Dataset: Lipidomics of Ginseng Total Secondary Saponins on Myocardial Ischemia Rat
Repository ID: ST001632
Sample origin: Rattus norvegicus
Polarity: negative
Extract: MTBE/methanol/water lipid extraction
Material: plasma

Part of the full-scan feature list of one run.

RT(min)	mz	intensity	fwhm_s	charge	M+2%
15.89	844.565	3.8e3	30	-	-
15.89	845.568	3.3e3	13	-	-
15.89	748.570	2.4e3	15	-	-
15.89	917.740	2.2e3	8	-	-
15.89	790.583	1.8e3	13	-	-
15.93	820.565	5.4e3	17	-	-
15.94	870.549	5.2e3	20	-	-
15.94	610.420	2.9e3	15	-	-
15.94	817.535	2.5e3	3	-	-
15.94	938.540	2.0e3	8	-	-
15.94	888.553	1.9e3	23	-	-
15.94	427.297	1.1e3	11	-	-
15.96	791.492	2.0e3	22	-	-
15.98	968.824	5.3e3	5	1	-
15.98	852.580	2.2e3	17	-	-
15.98	678.502	1.7e3	17	-	-
15.98	847.649	1.2e3	8	-	-
16.00	941.639	1.9e3	15	-	-
16.07	831.662	1.3e3	13	-	-
16.07	713.456	1.2e3	5	-	-
16.09	828.570	3.5e3	23	-	-
16.09	884.520	1.7e3	11	-	-
16.09	856.613	1.2e3	13	-	-
16.16	830.563	2.0e3	25	-	-
16.16	828.580	2.0e3	16	-	-
16.20	748.569	1.5e3	4	-	-
16.22	1122.928	1.5e3	14	-	-
16.24	627.410	3.7e3	13	-	-
16.25	954.853	3.0e3	7	1	-
16.27	968.824	4.3e3	10	-	-
16.27	940.647	3.0e3	9	1	-
16.27	1095.910	2.9e3	9	-	-
16.27	928.836	2.1e3	7	-	-
16.27	966.663	1.6e3	9	-	-
16.27	713.456	1.2e3	27	-	-
16.29	1004.867	2.8e3	5	-	-
16.31	995.843	3.0e3	8	-	-
16.33	969.828	3.2e3	11	-	-
16.35	942.807	2.7e3	4	-	-
16.35	413.279	1.3e3	16	-	-
16.36	966.853	6.7e3	8	1	-
16.38	871.583	1.7e3	13	-	-
16.40	894.549	4.0e3	15	-	-
16.40	831.662	1.1e3	10	-	-
16.44	792.533	4.3e3	14	-	-
16.44	829.582	1.9e3	13	-	-
16.46	938.536	1.1e3	9	-	-
16.47	791.492	1.8e3	13	-	-
16.47	610.419	1.8e3	19	-	-
16.47	872.587	1.1e3	13	-	-
16.49	847.583	2.3e3	19	-	-
16.49	845.568	1.8e3	9	-	-
16.49	895.554	1.7e3	15	-	-
16.49	884.521	1.3e3	10	-	-
16.51	885.552	4.8e3	25	-	-
16.51	832.598	1.9e3	31	-	-
16.55	830.564	9.5e2	7	-	-
16.56	879.597	2.5e3	14	-	-
16.56	836.566	1.6e3	20	-	-
16.56	418.294	1.2e3	14	-	-
16.58	942.852	3.1e3	8	-	-
16.58	778.562	9.9e2	15	-	-
16.64	855.661	2.1e3	9	-	-
16.67	970.839	6.9e3	11	1	-
16.67	601.394	3.4e3	16	-	-
16.71	852.579	1.7e3	14	-	-
16.73	997.858	3.8e3	10	1	-
16.76	895.553	1.4e3	11	-	-
16.80	713.454	1.1e3	11	-	-
16.82	628.413	1.6e3	10	-	-
16.84	804.563	2.0e3	10	-	-
16.84	791.491	1.8e3	11	-	-
16.86	966.663	2.2e3	8	-	-
16.86	829.582	1.4e3	17	-	-
16.86	826.535	1.3e3	13	-	-
16.86	860.520	1.1e3	14	-	-
16.89	820.565	2.4e3	30	-	-
16.89	418.293	8.0e2	8	-	-
16.93	1123.942	4.2e3	12	1	-
16.93	698.418	2.0e3	11	-	-
16.93	886.556	1.7e3	17	-	-
16.95	956.868	6.6e3	10	1	-
16.97	602.388	2.9e3	25	-	-
16.97	805.411	1.5e3	11	-	-
16.98	997.858	3.2e3	10	1	-
17.00	970.839	6.8e3	10	1	25
17.00	994.884	4.4e3	12	1	-
17.00	1098.930	2.4e3	7	-	-
17.00	871.552	1.4e3	14	-	-
17.02	601.394	2.5e3	11	-	-
17.04	847.584	1.6e3	28	-	-
17.04	845.674	1.1e3	7	-	-
17.09	879.597	1.8e3	14	-	-
17.13	828.580	2.2e3	22	-	-
17.13	748.570	1.1e3	14	-	-
17.18	816.533	1.4e3	5	-	-
17.20	899.583	1.8e3	15	-	-
17.22	828.570	3.2e3	9	-	-
17.22	804.565	1.8e3	26	-	-
17.24	832.595	1.3e3	4	-	-
17.26	956.868	1.9e3	11	-	-
17.26	714.463	1.3e3	9	-	-
17.29	791.491	2.2e3	43	-	-
17.33	884.520	7.5e2	10	-	-
17.35	994.885	3.1e3	10	1	-
17.35	717.478	2.4e3	34	-	-
17.40	747.566	3.2e3	26	-	-
17.44	805.411	2.0e3	15	-	-
17.48	713.457	1.8e3	17	-	-
17.48	856.599	1.8e3	20	-	-
17.51	860.697	1.5e3	26	-	-
17.57	844.565	2.3e3	47	-	-
17.66	922.582	2.2e3	23	-	-
17.66	886.555	1.5e3	7	-	-
17.69	958.885	1.9e3	14	-	-
17.73	941.640	1.8e3	8	-	-
17.75	1125.957	3.7e3	13	1	-
17.75	855.662	1.4e3	8	-	-
17.84	717.478	1.9e3	22	-	-
17.84	966.664	1.8e3	35	-	-
17.84	828.581	1.2e3	8	-	-
17.86	804.564	1.6e3	20	-	-
17.88	713.458	2.3e3	14	-	-
17.99	932.868	2.3e3	8	-	-
18.00	830.564	1.7e3	26	-	-
18.02	871.582	1.4e3	10	-	-
18.10	713.458	1.7e3	14	-	-
18.10	736.481	1.7e3	12	-	-
18.10	816.535	1.5e3	10	-	-
18.15	894.549	2.7e3	59	-	-
18.15	601.394	2.5e3	36	-	-
18.15	828.580	2.0e3	30	-	-
18.15	966.664	1.8e3	35	-	-
18.17	855.581	2.2e3	7	-	-
18.17	610.419	1.9e3	13	-	-
18.26	698.417	1.6e3	10	-	-
18.28	736.482	2.0e3	8	-	-
18.28	793.536	1.1e3	8	-	-
18.31	805.410	1.9e3	15	-	-
18.35	740.476	1.3e3	10	-	-
18.37	855.581	1.4e3	9	-	-
18.39	836.567	1.1e3	7	-	-
18.46	713.457	1.8e3	7	-	-
18.48	870.550	3.2e3	14	-	-
18.48	941.640	2.3e3	17	-	-
18.51	895.552	1.3e3	4	-	-
18.53	717.478	2.4e3	26	-	-
18.57	748.571	1.2e3	8	-	-
18.59	860.696	1.2e3	9	-	-
18.61	820.565	1.6e3	10	-	-
18.62	844.565	1.9e3	5	-	-
18.62	899.583	9.4e2	8	-	-
18.62	816.534	8.9e2	9	-	-
18.66	855.581	1.8e3	8	-	-
18.68	736.481	1.5e3	20	-	-
18.70	829.578	1.0e3	10	-	-
18.73	713.457	1.9e3	26	-	-
18.77	791.491	2.3e3	20	-	-
18.81	717.478	2.0e3	9	-	-
18.86	826.535	1.1e3	16	-	-
18.90	922.582	2.1e3	14	-	-
18.93	856.599	1.9e3	27	-	-
18.93	713.440	8.8e2	12	-	-
18.99	879.597	1.4e3	26	-	-
19.04	851.565	2.1e3	34	-	-
19.06	828.583	1.0e3	8	-	-
19.10	816.531	1.3e3	7	-	-
19.12	714.459	7.5e2	8	-	-
19.15	830.564	2.0e3	71	-	-
19.17	886.555	1.3e3	13	-	-
19.19	805.411	2.6e3	22	-	-
19.21	855.580	1.5e3	11	-	-
19.22	844.565	1.6e3	42	-	-
19.24	894.549	2.0e3	23	-	-
19.28	413.279	1.7e3	124	-	-
19.30	804.565	1.9e3	14	-	-
19.33	858.680	1.6e3	15	-	-
19.37	886.554	1.5e3	9	-	-
19.37	855.659	1.3e3	7	-	-
19.41	717.478	2.1e3	25	-	-
19.41	713.441	1.1e3	11	-	-
19.43	742.500	4.1e3	69	-	-
19.43	819.552	9.7e2	15	-	-
19.44	820.565	1.8e3	8	-	-
19.46	740.474	1.3e3	9	-	-
19.50	855.582	2.5e3	17	-	-
19.50	791.491	2.2e3	13	-	-
19.50	828.582	1.0e3	10	-	-
19.53	736.481	2.0e3	10	-	-
19.55	941.640	1.5e3	14	-	-
19.55	628.414	1.1e3	10	-	-
19.57	713.454	1.4e3	20	-	-
19.63	805.410	1.6e3	19	-	-
19.63	922.583	1.5e3	12	-	-
19.68	966.665	1.5e3	16	-	-
19.70	836.567	8.8e2	11	-	-
19.72	941.640	1.8e3	10	-	-
19.72	828.581	1.2e3	8	-	-
19.75	851.564	2.0e3	12	-	-
19.75	678.502	1.8e3	17	-	-
